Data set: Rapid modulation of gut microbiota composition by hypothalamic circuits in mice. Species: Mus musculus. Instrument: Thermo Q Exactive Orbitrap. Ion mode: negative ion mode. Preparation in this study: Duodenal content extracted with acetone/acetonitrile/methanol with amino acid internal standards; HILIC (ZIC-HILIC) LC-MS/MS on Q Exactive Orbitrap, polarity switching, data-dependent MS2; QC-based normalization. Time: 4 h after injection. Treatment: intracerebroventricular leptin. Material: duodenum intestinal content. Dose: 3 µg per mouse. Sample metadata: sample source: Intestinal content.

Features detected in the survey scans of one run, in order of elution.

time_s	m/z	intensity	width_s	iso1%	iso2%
710	92.011	7.1e4	16	-	-
713	228.999	1.7e5	22	-	-
713	261.023	1.1e5	22	-	-
713	182.997	1.0e5	51	-	-
713	400.279	5.9e4	142	-	-
717	129.977	7.8e5	16	-	-
717	74.025	7.5e5	22	-	-
720	193.036	4.9e5	25	-	-
720	114.021	4.2e5	13	-	-
720	267.021	2.6e5	10	-	-
720	164.040	2.1e5	19	-	-
720	240.011	1.9e5	13	-	-
720	91.012	1.4e5	16	-	-
720	358.173	1.4e5	10	-	-
720	195.045	3.9e4	13	-	-
723	217.084	6.9e5	10	-	-
723	201.089	5.3e5	13	-	-
723	90.981	3.9e5	35	-	-
723	155.000	2.1e5	90	-	-
723	331.162	8.5e4	19	-	-
723	304.079	8.2e4	13	-	-
723	287.136	7.0e4	16	-	-
723	516.188	6.8e4	26	-	-
723	313.098	4.9e4	19	-	-
723	106.041	4.5e4	19	-	-
723	243.062	4.0e4	13	-	-
726	200.019	6.3e5	13	-	-
726	115.005	4.7e5	13	-	-
726	68.996	3.4e5	54	-	-
726	287.049	3.0e5	10	-	-
726	217.008	2.6e5	13	-	-
726	222.000	2.3e5	13	-	-
726	275.088	2.1e5	10	-	-
726	144.068	1.7e5	45	-	-
726	345.178	1.4e5	16	-	-
726	135.020	1.4e5	10	-	-
726	238.995	9.9e4	16	-	-
726	215.141	7.7e4	10	-	-
726	229.006	7.6e4	38	-	-
726	141.032	5.9e4	26	-	-
726	125.026	4.2e4	25	-	-
729	207.045	6.0e5	13	-	-
729	505.226	3.1e5	13	-	-
729	246.110	2.9e5	13	-	-
729	182.998	1.2e5	87	-	-
729	432.210	9.6e4	22	-	-
729	289.987	8.9e4	13	-	-
729	157.977	6.7e4	77	-	-
729	144.047	6.2e4	58	-	-
729	302.136	6.0e4	13	-	-
729	184.074	3.6e4	29	-	-
729	185.013	3.3e4	35	-	-
729	126.906	2.7e4	29	-	-
733	91.027	3.5e5	22	-	-
733	361.173	2.3e5	16	-	-
733	304.115	1.9e5	10	-	-
733	347.157	1.5e5	19	-	-
733	172.959	1.1e5	41	-	-
733	142.983	1.1e5	35	-	-
733	229.004	9.6e4	51	-	-
733	229.012	8.1e4	16	-	-
733	308.092	5.6e4	32	-	-
733	117.057	4.5e4	64	-	-
733	156.006	3.9e4	38	-	-
733	82.947	3.5e4	55	-	-
736	216.099	4.7e5	10	-	-
736	290.136	2.4e5	13	-	-
736	540.230	1.9e5	13	-	-
736	374.168	1.1e5	13	-	-
736	345.142	1.0e5	19	-	-
736	324.120	1.0e5	22	-	-
736	139.005	5.4e4	48	-	-
736	174.003	5.2e4	16	-	-
736	136.053	4.3e4	29	-	-
736	239.078	4.0e4	32	-	-
736	162.983	3.5e4	48	-	-
736	63.992	3.1e4	19	-	-
739	202.084	6.4e5	10	-	-
739	274.104	9.8e4	13	-	-
739	182.981	9.6e4	77	-	-
739	418.194	7.7e4	29	-	-
739	403.183	5.0e4	16	-	-
739	295.228	4.1e4	116	-	-
739	69.009	3.4e4	41	-	-
739	188.113	2.9e4	19	-	-
739	258.916	2.6e4	22	-	-
742	317.147	6.5e5	13	-	-
742	247.094	5.7e5	13	-	-
742	380.142	2.2e5	10	-	-
742	66.010	1.2e5	100	-	-
742	347.040	7.5e4	13	-	-
742	273.120	5.1e4	29	-	-
742	164.029	2.5e4	35	-	-
745	435.119	7.3e5	16	17	-
745	303.233	2.1e5	336	-	-
745	188.983	2.0e5	19	-	-
745	235.954	1.1e5	29	-	-
745	436.151	1.0e5	10	-	-
745	203.937	6.4e4	80	-	-
745	318.131	5.0e4	32	-	-
745	475.161	4.9e4	19	-	-
745	197.964	3.3e4	32	-	-
748	230.034	7.1e5	13	-	-
748	238.068	4.4e5	10	-	-
748	86.000	2.8e5	96	-	-
748	71.014	2.1e5	23	-	-
748	192.034	1.5e5	87	-	-
748	358.173	1.1e5	13	-	-
748	91.015	1.1e5	41	-	-
748	243.060	1.0e5	10	-	-
748	228.099	9.6e4	13	-	-
748	185.058	7.6e4	22	-	-
748	344.158	6.3e4	10	-	-
748	217.992	5.7e4	45	-	-
748	404.179	5.7e4	16	-	-
748	235.926	5.5e4	93	-	-
748	208.935	5.3e4	19	-	-
748	88.005	4.8e4	212	-	-
748	118.905	3.3e4	29	-	-
748	110.026	3.3e4	32	-	-
748	264.934	3.1e4	16	-	-
752	300.049	4.9e5	16	-	-
752	90.982	3.3e5	26	-	-
752	331.126	2.6e5	13	-	-
752	320.146	1.8e5	10	-	-
752	152.003	8.8e4	13	-	-
752	255.010	5.1e4	45	-	-
752	144.925	4.9e4	80	-	-
752	178.978	3.5e4	58	-	-
752	167.047	3.5e4	16	-	-
752	359.158	3.3e4	32	-	-
752	116.930	3.3e4	35	-	-
755	242.076	5.1e5	13	-	-
755	233.078	2.5e5	13	-	-
755	399.275	2.3e5	87	-	-
755	304.115	1.7e5	19	-	-
755	187.099	8.8e4	52	-	-
755	92.011	8.3e4	36	-	-
755	133.010	7.5e4	29	-	-
755	137.026	5.3e4	48	-	-
755	99.010	5.3e4	74	-	-
755	126.021	5.1e4	96	-	-
755	135.046	4.7e4	29	-	-
755	144.993	4.4e4	32	-	-
755	183.005	4.4e4	84	-	-
755	200.094	3.9e4	77	-	-
755	165.031	3.6e4	58	-	-
755	218.104	3.2e4	45	-	-
758	140.987	4.2e5	48	-	-
758	128.961	3.6e5	93	-	-
758	124.009	1.9e5	19	-	-
758	254.015	1.3e5	38	-	-
758	135.972	8.0e4	87	-	-
758	92.035	4.7e4	26	-	-
758	388.184	4.4e4	51	-	-
758	125.001	4.2e4	84	-	-
758	170.058	4.1e4	26	-	-
758	246.988	3.3e4	52	-	-
761	203.068	4.3e5	13	-	-
761	91.028	3.9e5	58	-	-
761	303.131	1.4e5	20	-	-
761	366.128	7.2e4	13	-	-
761	451.268	6.0e4	26	-	-
761	401.291	4.5e4	135	-	-
761	177.041	3.6e4	45	-	-
761	239.078	2.7e4	26	-	-
761	197.056	2.4e4	64	-	-
765	246.110	5.4e5	13	-	-
765	282.036	5.3e5	13	-	-
765	78.958	1.4e5	13	-	-
765	140.013	9.9e4	16	-	-
768	487.215	3.8e5	13	-	-
768	276.120	3.7e5	16	-	-
768	312.025	3.3e5	10	-	-
768	182.983	1.5e5	35	-	-
768	91.017	1.2e5	29	-	-
768	133.021	1.1e5	29	-	-
768	505.226	9.7e4	20	-	-
768	459.221	8.0e4	23	-	-
768	96.010	6.4e4	90	-	-
768	496.325	5.4e4	16	-	-
768	245.947	4.0e4	39	-	-
768	205.036	3.6e4	52	-	-
768	183.056	3.5e4	81	-	-
771	274.104	5.4e5	13	-	-
771	71.014	2.1e5	13	-	-
771	229.938	1.1e5	42	-	-
771	327.233	1.0e5	170	-	-
771	191.021	6.6e4	23	-	-
771	171.042	6.4e4	16	-	-
774	164.958	6.1e5	32	-	-
774	159.966	5.8e5	16	-	-
774	68.996	3.8e5	55	-	-
774	216.929	3.6e5	19	-	-
774	292.923	2.7e5	10	-	-
774	232.932	2.5e5	42	19	-
774	174.948	2.2e5	19	-	-
774	187.943	2.1e5	55	-	-
774	176.937	2.0e5	16	-	-
774	134.866	1.8e5	36	-	-
